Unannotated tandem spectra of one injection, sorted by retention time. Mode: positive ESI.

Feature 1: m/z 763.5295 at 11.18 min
87.100   20; 184.073   1000; 185.077   127; 186.076   80; 275.201   23; 311.265   23; 335.263   33; 467.380   31; 507.249   26; 585.450   20; 651.466   35; 760.582   40

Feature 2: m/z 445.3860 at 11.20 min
139.076   36; 149.099   72; 163.108   56; 164.083   214; 165.090   1000; 166.095   122; 173.096   35; 177.091   112; 189.128   37; 190.095   35; 191.105   134; 202.100   37; 203.109   104; 205.122   333; 206.126   38; 215.146   37; 219.133   44; 231.140   99; 233.148   38; 245.157   35; 428.367   331; 429.370   81

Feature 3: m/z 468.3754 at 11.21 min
172.031   193; 186.065   529; 187.073   338; 198.095   212; 305.284   1000

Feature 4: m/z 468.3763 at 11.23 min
133.114   187; 186.061   1000; 187.071   230; 204.077   420; 305.278   786

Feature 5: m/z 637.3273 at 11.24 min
459.223   68; 473.227   77; 485.231   80; 499.210   47; 503.236   41; 504.245   51; 513.224   46; 531.239   47; 549.293   96; 559.271   1000; 560.218   52; 560.272   343; 561.267   57; 576.271   46; 577.272   47; 578.296   53; 587.265   259; 588.267   58; 605.277   69; 619.290   489; 620.291   294; 621.303   44

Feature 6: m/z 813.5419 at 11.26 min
100.084   63; 145.099   74; 146.054   77; 163.145   72; 181.104   130; 184.073   621; 185.081   81; 186.068   91; 223.165   73; 243.084   81; 259.205   70; 275.197   72; 299.208   70; 303.165   128; 335.256   115; 337.277   145; 487.286   63; 519.295   1000; 520.290   163; 521.299   64; 535.286   527; 536.290   167

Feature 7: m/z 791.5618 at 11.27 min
105.071   75; 121.102   162; 133.103   64; 135.114   70; 179.141   59; 184.074   407; 185.076   122; 187.146   77; 205.157   63; 241.196   65; 259.207   152; 260.206   78; 261.215   86; 277.215   291; 278.216   94; 333.239   60; 335.259   1000; 336.264   254; 351.252   273; 352.253   103; 611.471   219; 612.475   79

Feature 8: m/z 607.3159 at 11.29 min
447.221   38; 459.223   55; 460.228   108; 461.230   122; 462.238   43; 473.234   31; 495.411   40; 505.227   28; 506.235   32; 515.247   36; 519.274   34; 547.269   1000; 548.273   343; 549.280   60; 575.262   74; 576.276   28; 578.258   24; 579.291   39

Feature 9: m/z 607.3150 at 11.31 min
447.217   42; 459.219   51; 460.224   102; 461.232   120; 462.239   45; 473.233   30; 487.252   25; 492.251   30; 505.226   52; 519.240   44; 547.270   1000; 548.274   360; 549.276   68; 575.267   54; 578.253   37; 579.293   52; 580.302   23

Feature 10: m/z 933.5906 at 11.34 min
109.103   131; 179.143   368; 277.216   828; 313.274   1000; 314.290   124; 335.259   126; 351.252   593; 353.251   120; 405.134   127; 589.485   688; 590.475   386; 629.255   234; 653.305   116; 655.283   138; 655.330   810; 656.337   345; 657.325   195; 681.349   682; 682.356   166; 684.342   113; 771.500   240; 772.497   165

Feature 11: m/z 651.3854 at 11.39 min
137.100   148; 156.971   180; 177.112   157; 196.996   167; 197.079   157; 203.017   149; 245.114   839; 266.177   161; 301.212   224; 313.270   176; 373.135   1000; 395.120   675; 395.182   197; 451.217   477; 469.224   151; 541.393   546; 542.386   176; 559.252   148; 619.247   234; 619.296   588; 648.494   215; 649.492   209

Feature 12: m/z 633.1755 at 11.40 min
207.139   418; 223.064   403; 224.066   457; 225.051   839; 226.044   394; 227.039   363; 285.015   401; 286.013   321; 287.009   432; 299.064   563; 300.063   502; 301.065   1000; 343.011   261; 356.069   512; 357.071   958; 358.068   538; 361.031   377; 362.021   272; 519.400   415; 630.454   264; 631.436   254; 631.466   283

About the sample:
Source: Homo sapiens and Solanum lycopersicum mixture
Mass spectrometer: maXis
Study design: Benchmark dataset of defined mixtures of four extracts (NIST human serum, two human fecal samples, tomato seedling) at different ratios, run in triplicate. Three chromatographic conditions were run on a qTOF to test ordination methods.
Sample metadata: material: mixture of human serum (NIST SRM 1950), human fecal extracts and tomato seedling extract; extract: 70/30 methanol/water, SPE Oasis HLB; serum percent: 0
Data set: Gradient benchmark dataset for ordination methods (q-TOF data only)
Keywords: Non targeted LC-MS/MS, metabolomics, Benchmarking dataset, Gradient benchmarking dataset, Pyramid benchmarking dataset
